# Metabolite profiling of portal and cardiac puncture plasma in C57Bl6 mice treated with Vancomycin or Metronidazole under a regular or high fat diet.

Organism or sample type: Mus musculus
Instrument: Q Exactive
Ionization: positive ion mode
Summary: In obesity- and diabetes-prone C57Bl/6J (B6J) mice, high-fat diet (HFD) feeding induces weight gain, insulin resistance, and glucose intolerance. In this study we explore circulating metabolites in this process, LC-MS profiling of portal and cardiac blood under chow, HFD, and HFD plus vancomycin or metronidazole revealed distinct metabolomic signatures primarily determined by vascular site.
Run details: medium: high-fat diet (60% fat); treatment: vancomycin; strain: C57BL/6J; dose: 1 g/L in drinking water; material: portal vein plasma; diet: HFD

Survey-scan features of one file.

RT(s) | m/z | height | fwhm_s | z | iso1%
379 | 239.147 | 3.9e5 | 18 | - | -
379 | 75.099 | 3.0e5 | 17 | - | -
379 | 334.116 | 1.9e5 | 2 | - | -
379 | 189.029 | 1.9e5 | 3 | - | -
379 | 331.121 | 1.9e5 | 1 | - | -
379 | 146.979 | 5.6e5 | 9 | - | -
380 | 169.985 | 9.1e5 | 4 | - | -
380 | 145.169 | 2.9e5 | 10 | - | -
380 | 670.132 | 2.1e5 | 2 | - | -
380 | 123.091 | 2.0e5 | 6 | - | -
380 | 199.041 | 1.9e5 | 3 | - | -
380 | 151.096 | 5.2e5 | 7 | - | -
380 | 257.093 | 3.5e5 | 3 | - | -
380 | 173.077 | 3.0e5 | 9 | - | -
380 | 574.062 | 1.9e5 | 3 | 3 | 78
380 | 173.164 | 6.5e5 | 3 | - | -
380 | 132.101 | 3.7e5 | 5 | - | -
380 | 141.065 | 2.4e5 | 3 | - | -
381 | 476.304 | 1.5e6 | 5 | 1 | 24
381 | 220.107 | 2.4e5 | 3 | - | -
381 | 158.026 | 9.8e5 | 20 | 1 | 7
381 | 607.751 | 2.1e5 | 4 | - | -
381 | 438.295 | 7.3e5 | 3 | 1 | 20
381 | 327.065 | 1.5e6 | 4 | 1 | 12
381 | 554.381 | 2.1e5 | 5 | - | -
382 | 423.268 | 5.0e5 | 3 | 1 | 23
382 | 255.078 | 2.2e5 | 3 | - | -
382 | 349.119 | 2.0e5 | 3 | - | -
382 | 548.272 | 2.8e5 | 3 | 1 | 27
383 | 481.259 | 2.4e5 | 3 | 1 | 29
383 | 121.087 | 2.2e5 | 2 | - | -
383 | 455.331 | 2.0e5 | 3 | - | -
383 | 554.715 | 1.8e5 | 2 | - | -
383 | 104.061 | 5.8e5 | 5 | 1 | 7
383 | 606.136 | 4.8e5 | 3 | - | -
383 | 118.064 | 2.8e5 | 17 | - | -
383 | 244.082 | 1.2e6 | 4 | - | -
383 | 296.093 | 4.2e5 | 3 | - | -
384 | 425.078 | 1.9e6 | 4 | - | -
384 | 560.324 | 1.5e6 | 5 | 1 | 30
384 | 121.064 | 9.3e5 | 4 | 1 | 12
384 | 626.122 | 6.8e5 | 3 | 1 | 24
384 | 504.305 | 5.6e5 | 3 | - | -
384 | 565.279 | 5.0e5 | 5 | 1 | 36
384 | 524.272 | 3.0e5 | 3 | - | -
384 | 427.074 | 2.0e5 | 2 | - | -
384 | 103.053 | 2.0e5 | 4 | - | -
384 | 220.062 | 1.9e5 | 3 | - | -
384 | 226.052 | 2.8e6 | 4 | - | -
384 | 604.141 | 2.7e6 | 3 | 1 | 35
384 | 138.091 | 5.9e5 | 3 | - | -
384 | 121.087 | 2.4e5 | 2 | - | -
384 | 167.015 | 2.2e5 | 5 | - | -
385 | 227.055 | 2.8e5 | 4 | - | -
385 | 88.112 | 5.5e5 | 6 | - | -
385 | 480.306 | 2.5e6 | 3 | 1 | 25
385 | 193.096 | 1.1e6 | 3 | 1 | 12
385 | 81.017 | 7.9e5 | 10 | - | -
385 | 426.082 | 3.1e5 | 4 | - | -
385 | 512.464 | 2.8e5 | 2 | - | -
385 | 217.103 | 2.5e5 | 8 | - | -
385 | 258.191 | 2.2e5 | 3 | - | -
385 | 128.081 | 2.1e5 | 2 | - | -
385 | 246.015 | 9.9e5 | 6 | - | -
385 | 205.096 | 6.6e5 | 3 | - | -
385 | 342.137 | 3.7e5 | 2 | - | -
385 | 182.984 | 3.7e5 | 18 | - | -
385 | 277.174 | 3.3e5 | 3 | - | -
385 | 244.226 | 2.9e5 | 3 | - | -
385 | 162.075 | 2.6e5 | 8 | - | -
385 | 173.200 | 2.1e5 | 11 | - | -
385 | 468.306 | 1.9e5 | 2 | - | -
386 | 264.050 | 5.8e5 | 3 | - | -
386 | 124.086 | 4.7e5 | 18 | - | -
386 | 272.231 | 2.6e5 | 3 | - | -
387 | 204.044 | 6.0e5 | 2 | - | -
387 | 500.272 | 4.0e5 | 3 | 1 | 26
387 | 126.021 | 1.4e6 | 3 | - | -
387 | 315.135 | 8.9e5 | 3 | 1 | 17
387 | 151.096 | 4.4e5 | 11 | - | -
387 | 441.279 | 4.3e5 | 3 | 1 | 22
387 | 385.376 | 3.5e5 | 2 | - | -
387 | 477.276 | 1.9e5 | 2 | - | -
387 | 315.226 | 1.9e5 | 2 | - | -
388 | 443.295 | 1.6e6 | 3 | 1 | 23
388 | 220.135 | 4.0e5 | 2 | - | -
388 | 476.272 | 7.1e5 | 3 | - | -
388 | 468.342 | 2.1e5 | 2 | - | -
388 | 762.459 | 5.5e5 | 2 | 1 | 45
388 | 354.145 | 2.2e5 | 3 | - | -
389 | 120.080 | 1.6e6 | 3 | 1 | 12
389 | 77.293 | 3.7e5 | 3 | - | -
389 | 661.313 | 3.5e5 | 2 | - | -
389 | 367.268 | 2.0e5 | 6 | - | -
389 | 639.331 | 9.4e5 | 3 | 1 | 35
389 | 617.350 | 7.6e5 | 3 | 1 | 38
389 | 409.289 | 2.5e6 | 6 | 1 | 23
389 | 353.142 | 1.0e6 | 4 | - | -
389 | 391.282 | 2.6e5 | 12 | - | -
389 | 171.148 | 6.4e5 | 17 | - | -
389 | 264.194 | 2.0e5 | 3 | - | -
390 | 90.275 | 2.5e5 | 2 | - | -
390 | 156.137 | 1.9e5 | 4 | - | -
390 | 156.101 | 5.7e5 | 5 | 1 | 8
390 | 116.106 | 1.9e5 | 6 | - | -
391 | 449.282 | 2.2e6 | 5 | 1 | 24
391 | 272.206 | 9.6e5 | 5 | - | -
391 | 373.123 | 5.8e5 | 3 | - | -
391 | 128.106 | 5.7e5 | 5 | - | -
391 | 146.153 | 2.7e5 | 4 | - | -
391 | 87.055 | 1.9e5 | 4 | - | -
391 | 214.154 | 6.3e5 | 5 | - | -
391 | 106.823 | 3.7e5 | 5 | - | -
391 | 141.000 | 2.8e5 | 18 | - | -
391 | 218.047 | 2.7e5 | 2 | - | -
391 | 254.196 | 2.4e5 | 3 | - | -
391 | 114.066 | 1.6e6 | 1 | - | -
391 | 101.070 | 7.3e5 | 18 | - | -
391 | 100.111 | 8.9e5 | 4 | - | -
391 | 90.976 | 4.3e5 | 5 | - | -
391 | 173.077 | 2.4e5 | 4 | - | -
391 | 665.459 | 1.9e5 | 2 | - | -
392 | 102.127 | 1.3e6 | 16 | - | -
392 | 394.182 | 8.3e5 | 6 | 1 | 17
392 | 167.153 | 3.2e5 | 18 | - | -
392 | 173.200 | 2.0e5 | 5 | - | -
392 | 139.122 | 3.0e5 | 7 | - | -
392 | 240.179 | 2.0e5 | 5 | - | -
392 | 622.395 | 1.8e5 | 3 | 1 | 41
392 | 198.184 | 5.4e5 | 19 | - | -
392 | 399.305 | 1.1e6 | 3 | 1 | 17
392 | 115.069 | 1.0e6 | 1 | - | -
392 | 100.075 | 2.0e5 | 17 | - | -
393 | 200.073 | 7.0e5 | 3 | 1 | 10
394 | 86.071 | 3.2e5 | 3 | - | -
394 | 158.153 | 3.1e5 | 4 | - | -
394 | 201.068 | 2.9e5 | 3 | - | -
394 | 245.184 | 2.9e5 | 4 | - | -
394 | 289.045 | 5.5e5 | 3 | 1 | 10
394 | 456.402 | 2.4e5 | 2 | 1 | 41
394 | 790.566 | 3.1e6 | 3 | 1 | 47
394 | 520.330 | 1.1e6 | 3 | 1 | 28
394 | 115.063 | 6.7e5 | 3 | - | -
394 | 160.132 | 4.6e5 | 3 | 1 | 6
394 | 137.051 | 1.9e5 | 3 | - | -
395 | 790.603 | 9.4e5 | 3 | 1 | 48
395 | 249.105 | 8.3e5 | 3 | 1 | 8
395 | 604.350 | 7.3e5 | 5 | 1 | 32
395 | 376.164 | 1.9e5 | 3 | - | -
395 | 354.182 | 8.3e5 | 3 | 1 | 19
395 | 454.386 | 3.2e5 | 3 | 1 | 32
395 | 155.081 | 2.2e5 | 3 | - | -
395 | 115.069 | 1.7e6 | 1 | - | -
395 | 286.128 | 2.1e5 | 3 | 1 | 11
395 | 372.161 | 2.1e5 | 2 | 1 | 11
396 | 259.103 | 2.7e5 | 3 | 1 | 16
396 | 280.073 | 3.3e5 | 3 | - | -
396 | 415.300 | 4.9e5 | 3 | 1 | 24
396 | 204.044 | 1.9e5 | 2 | - | -
396 | 86.948 | 2.5e5 | 1 | - | -
397 | 448.339 | 2.4e5 | 4 | 1 | 45
397 | 86.949 | 9.6e5 | 1 | - | -
397 | 427.386 | 2.0e5 | 3 | 1 | 35
398 | 794.598 | 2.9e6 | 5 | 1 | 48
398 | 796.576 | 2.3e6 | 4 | 1 | 48
398 | 87.062 | 1.6e6 | 2 | 1 | 2
398 | 793.585 | 7.8e5 | 3 | - | -
398 | 157.075 | 1.9e5 | 4 | - | -
399 | 792.582 | 1.4e6 | 4 | - | -
399 | 159.091 | 6.5e5 | 3 | 1 | 9
399 | 792.545 | 3.2e5 | 3 | 1 | 62
399 | 132.080 | 2.2e5 | 2 | - | -
399 | 87.061 | 2.9e6 | 2 | 1 | 1
399 | 87.060 | 2.1e6 | 2 | 1 | 1
399 | 796.612 | 1.2e6 | 4 | 1 | 47
399 | 227.078 | 4.2e5 | 2 | - | -
399 | 87.171 | 3.9e5 | 3 | - | -
399 | 794.561 | 3.4e5 | 4 | 1 | 37
399 | 146.059 | 2.6e5 | 3 | - | -
399 | 249.059 | 2.3e5 | 3 | - | -
399 | 428.371 | 2.0e6 | 3 | 1 | 26
399 | 195.639 | 4.4e5 | 3 | - | -
400 | 778.531 | 4.3e5 | 2 | 1 | 36
400 | 799.596 | 2.6e5 | 4 | - | -
400 | 742.569 | 1.2e6 | 4 | - | -
401 | 87.508 | 2.2e6 | 1 | - | -
401 | 798.589 | 5.0e5 | 5 | - | -
401 | 87.174 | 1.6e6 | 3 | - | -
401 | 301.119 | 3.3e5 | 2 | - | -
401 | 87.173 | 1.1e6 | 4 | - | -
402 | 87.508 | 3.1e6 | 3 | - | -
402 | 787.520 | 6.7e5 | 3 | - | -
402 | 196.646 | 6.7e5 | 3 | - | -
402 | 743.573 | 5.5e5 | 3 | - | -
402 | 87.619 | 5.4e5 | 3 | - | -
402 | 787.499 | 2.2e5 | 2 | - | -
402 | 87.622 | 5.8e5 | 3 | - | -
402 | 209.091 | 4.7e5 | 3 | - | -
402 | 754.531 | 4.3e5 | 4 | 1 | 57
402 | 87.733 | 2.7e5 | 3 | - | -
402 | 196.897 | 2.4e5 | 3 | - | -
402 | 770.561 | 6.6e5 | 6 | 1 | 53
402 | 84.282 | 2.0e6 | 1 | - | -
402 | 84.507 | 6.8e5 | 2 | - | -
402 | 771.599 | 2.1e5 | 5 | - | -
403 | 84.393 | 1.3e6 | 1 | - | -
403 | 117.065 | 3.3e5 | 3 | - | -
403 | 84.059 | 2.7e5 | 5 | - | -
403 | 773.581 | 2.1e6 | 4 | 1 | 74
403 | 424.339 | 9.1e5 | 4 | 1 | 26
403 | 772.613 | 6.6e5 | 4 | 1 | 46
403 | 759.623 | 6.6e5 | 5 | - | -
404 | 84.507 | 1.9e6 | 2 | - | -
404 | 184.072 | 1.7e6 | 12 | 1 | 5
404 | 84.730 | 1.9e5 | 3 | - | -
404 | 775.596 | 4.9e5 | 5 | - | -
405 | 189.889 | 3.1e5 | 5 | - | -
405 | 270.216 | 2.5e5 | 3 | - | -
405 | 84.507 | 2.5e6 | 3 | - | -
405 | 84.619 | 1.2e6 | 4 | - | -
405 | 84.617 | 6.0e5 | 5 | - | -
406 | 189.639 | 7.9e5 | 5 | 2 | 21
406 | 771.060 | 2.0e5 | 3 | - | -
406 | 74.096 | 2.9e6 | 2 | - | -
406 | 744.584 | 2.4e6 | 3 | 1 | 47
406 | 746.563 | 1.5e6 | 4 | 1 | 44
407 | 744.547 | 2.1e6 | 3 | 1 | 44
407 | 774.629 | 3.4e5 | 4 | - | -
407 | 81.393 | 2.6e5 | 3 | - | -
407 | 776.604 | 2.0e5 | 7 | - | -
407 | 770.054 | 1.9e5 | 4 | - | -
407 | 730.532 | 2.9e6 | 3 | 1 | 53
407 | 398.324 | 1.4e6 | 3 | 1 | 21
407 | 748.576 | 8.2e5 | 3 | 1 | 48
407 | 718.568 | 7.1e5 | 3 | 1 | 48
407 | 754.530 | 3.9e5 | 3 | - | -
407 | 84.731 | 2.4e5 | 2 | - | -
407 | 728.515 | 2.0e5 | 6 | - | -
407 | 206.091 | 9.9e5 | 3 | - | -
407 | 774.557 | 3.8e5 | 3 | 1 | 37
407 | 768.581 | 2.8e5 | 2 | 1 | 40
407 | 81.616 | 1.2e6 | 2 | - | -
407 | 234.097 | 9.5e5 | 3 | 1 | 11
407 | 81.615 | 6.8e5 | 2 | - | -
408 | 81.728 | 4.6e5 | 3 | - | -
408 | 88.075 | 3.9e5 | 3 | - | -
408 | 81.727 | 2.5e5 | 3 | - | -
408 | 382.269 | 1.9e5 | 3 | - | -
408 | 158.092 | 3.2e6 | 4 | 1 | 7
408 | 564.355 | 7.4e5 | 3 | 1 | 27
408 | 232.081 | 5.1e5 | 3 | - | -
408 | 204.076 | 1.9e5 | 2 | - | -
408 | 720.548 | 6.9e5 | 3 | 1 | 54
408 | 228.073 | 5.5e5 | 3 | 1 | 7
408 | 720.584 | 2.1e6 | 3 | 1 | 46
408 | 706.532 | 1.9e6 | 3 | 1 | 47
408 | 371.324 | 4.3e5 | 3 | 1 | 26
408 | 254.063 | 2.3e5 | 3 | - | -
408 | 704.516 | 1.9e5 | 3 | 1 | 41
409 | 648.375 | 1.2e6 | 4 | 1 | 34
409 | 128.130 | 7.3e5 | 1 | - | -
409 | 139.122 | 2.8e5 | 11 | - | -
409 | 141.000 | 2.6e5 | 5 | - | -
409 | 653.330 | 2.3e5 | 5 | 1 | 36
409 | 193.096 | 2.1e6 | 3 | 1 | 12
409 | 191.080 | 2.0e6 | 3 | 1 | 9
409 | 176.070 | 7.5e5 | 3 | 1 | 11
409 | 301.283 | 4.0e5 | 3 | 1 | 19
409 | 347.139 | 3.9e5 | 3 | 1 | 20
409 | 393.306 | 3.0e5 | 3 | - | -
409 | 252.180 | 2.6e5 | 3 | - | -
410 | 173.129 | 1.7e6 | 1 | - | -
410 | 213.062 | 9.8e5 | 3 | 1 | 13
410 | 272.206 | 5.5e5 | 3 | 1 | 11
410 | 396.308 | 3.2e5 | 3 | 1 | 26
410 | 250.178 | 1.9e5 | 3 | - | -
410 | 175.139 | 1.7e6 | 1 | - | -
410 | 394.292 | 2.2e5 | 3 | 1 | 23
410 | 149.059 | 4.4e5 | 4 | - | -
410 | 131.048 | 3.2e5 | 3 | 1 | 13
410 | 118.064 | 2.5e5 | 9 | - | -
411 | 210.049 | 1.5e6 | 3 | 1 | 9
411 | 144.981 | 7.8e5 | 8 | 1 | 5
411 | 190.085 | 2.2e5 | 3 | - | -
411 | 167.083 | 2.2e5 | 3 | - | -
411 | 221.091 | 7.0e5 | 3 | 1 | 13
411 | 776.572 | 2.5e5 | 5 | 1 | 53
411 | 157.109 | 1.9e5 | 3 | - | -
412 | 127.124 | 1.0e6 | 3 | - | -
412 | 218.099 | 9.5e5 | 3 | 1 | 11
412 | 114.066 | 2.0e5 | 9 | - | -
412 | 372.308 | 1.3e6 | 3 | 1 | 20
412 | 370.292 | 1.2e6 | 3 | 1 | 23
412 | 130.158 | 5.2e5 | 5 | 1 | 12
412 | 88.112 | 4.8e5 | 4 | - | -
412 | 135.101 | 2.1e5 | 13 | - | -
413 | 102.127 | 1.9e6 | 3 | - | -
413 | 116.143 | 2.0e5 | 4 | - | -
414 | 369.129 | 1.1e6 | 3 | 1 | 21
414 | 101.070 | 8.6e5 | 6 | - | -
414 | 345.132 | 2.3e5 | 3 | 1 | 18
414 | 130.097 | 6.1e5 | 3 | 1 | 6
414 | 427.300 | 2.6e5 | 11 | 1 | 24
414 | 83.060 | 3.4e5 | 10 | - | -
414 | 102.127 | 2.0e6 | 2 | - | -
414 | 173.200 | 2.9e5 | 11 | - | -
415 | 101.070 | 8.4e5 | 2 | - | -
415 | 151.096 | 2.9e5 | 12 | - | -
415 | 145.169 | 2.5e5 | 11 | 1 | 16
415 | 128.081 | 1.7e6 | 3 | 1 | 5
415 | 286.221 | 4.8e5 | 3 | 1 | 15
415 | 182.080 | 2.3e6 | 1 | - | -
415 | 173.077 | 4.1e5 | 5 | 1 | 8
415 | 146.164 | 3.6e5 | 6 | 1 | 7
415 | 124.086 | 3.3e5 | 11 | - | -
415 | 258.191 | 2.4e5 | 3 | - | -
416 | 75.099 | 6.4e5 | 9 | - | -
416 | 158.153 | 3.7e5 | 3 | 1 | 12
416 | 72.080 | 1.5e6 | 1 | - | -
416 | 155.010 | 5.1e5 | 3 | - | -
416 | 368.277 | 2.7e5 | 4 | 1 | 25
416 | 229.201 | 2.0e5 | 7 | - | -
417 | 347.296 | 3.6e5 | 3 | - | -
417 | 276.124 | 5.4e5 | 3 | - | -
417 | 72.080 | 2.8e6 | 1 | - | -
417 | 100.075 | 2.0e5 | 36 | - | -
418 | 165.054 | 2.0e6 | 4 | 1 | 14
418 | 194.127 | 6.6e5 | 5 | - | -
418 | 198.184 | 4.6e5 | 12 | - | -
418 | 74.060 | 2.4e5 | 3 | - | -
418 | 261.129 | 2.1e5 | 2 | - | -
418 | 235.159 | 1.9e5 | 5 | - | -
418 | 226.043 | 1.1e6 | 3 | - | -
418 | 221.091 | 3.4e5 | 3 | - | -
418 | 123.043 | 2.3e5 | 3 | - | -
418 | 136.075 | 1.4e6 | 3 | 1 | 8
418 | 613.335 | 4.4e5 | 3 | - | -
418 | 187.021 | 2.1e5 | 12 | - | -
418 | 396.184 | 1.9e5 | 3 | - | -
418 | 362.017 | 2.7e5 | 1 | - | -
418 | 162.075 | 2.1e5 | 25 | - | -
419 | 150.127 | 1.7e6 | 4 | 1 | 12
419 | 234.156 | 1.4e6 | 5 | - | -
419 | 154.122 | 4.2e5 | 4 | - | -
419 | 274.095 | 2.9e5 | 7 | - | -
419 | 355.719 | 2.5e5 | 4 | - | -
419 | 608.381 | 5.1e5 | 5 | 1 | 33
419 | 195.137 | 4.8e5 | 4 | - | -
419 | 80.024 | 2.2e5 | 26 | - | -
420 | 697.355 | 6.5e5 | 4 | 1 | 31
420 | 346.704 | 2.8e5 | 3 | - | -
420 | 209.104 | 3.7e5 | 6 | - | -
420 | 692.400 | 9.2e5 | 4 | 1 | 41
420 | 355.217 | 4.7e5 | 3 | - | -
420 | 391.281 | 2.2e5 | 35 | - | -
421 | 185.164 | 8.2e5 | 3 | 1 | 11
421 | 344.277 | 2.4e5 | 3 | - | -
421 | 158.963 | 2.0e5 | 7 | - | -
422 | 217.103 | 3.9e5 | 5 | - | -
422 | 143.153 | 3.7e5 | 23 | - | -
422 | 173.200 | 3.7e5 | 22 | - | -
422 | 101.070 | 8.4e5 | 3 | - | -
422 | 173.077 | 4.9e5 | 5 | 1 | 6
422 | 203.222 | 2.3e5 | 5 | - | -
422 | 102.127 | 2.1e6 | 3 | - | -
422 | 86.096 | 1.2e6 | 1 | - | -
422 | 226.950 | 6.0e5 | 6 | 1 | 6
422 | 72.080 | 2.2e5 | 1 | - | -
422 | 239.147 | 2.1e5 | 21 | - | -
422 | 100.111 | 2.1e5 | 23 | - | -
423 | 195.122 | 5.3e5 | 34 | - | -
423 | 214.140 | 2.8e5 | 3 | 1 | 13
423 | 176.065 | 9.7e5 | 1 | - | -
423 | 160.107 | 8.9e5 | 3 | 1 | 7
423 | 90.091 | 3.7e5 | 3 | - | -
423 | 116.081 | 8.3e5 | 3 | - | -
424 | 192.158 | 2.2e6 | 3 | 1 | 9
424 | 130.086 | 1.0e6 | 4 | 1 | 7
424 | 140.999 | 2.7e5 | 24 | - | -
424 | 102.127 | 1.9e6 | 1 | - | -
424 | 783.566 | 2.0e5 | 7 | - | -
425 | 237.085 | 5.2e5 | 3 | - | -
425 | 329.140 | 4.1e5 | 3 | 1 | 15
426 | 312.038 | 3.1e5 | 5 | - | -
426 | 397.127 | 2.2e5 | 3 | 1 | 20
426 | 244.051 | 2.1e5 | 4 | - | -
426 | 118.097 | 3.2e5 | 4 | - | -
426 | 102.127 | 1.8e6 | 2 | - | -
426 | 482.216 | 2.4e5 | 3 | 1 | 15
426 | 116.143 | 2.0e5 | 4 | - | -
426 | 75.099 | 9.0e5 | 5 | - | -
427 | 133.104 | 2.9e6 | 2 | - | -
429 | 797.646 | 2.4e5 | 5 | 1 | 51
429 | 783.630 | 1.0e6 | 4 | 1 | 52
429 | 652.406 | 4.0e5 | 4 | 1 | 34
429 | 189.086 | 3.9e5 | 4 | 1 | 8
429 | 87.292 | 2.3e5 | 1 | - | -
429 | 799.661 | 1.4e6 | 6 | - | -
429 | 130.086 | 1.3e6 | 1 | - | -
429 | 368.717 | 2.7e5 | 4 | 1 | 11
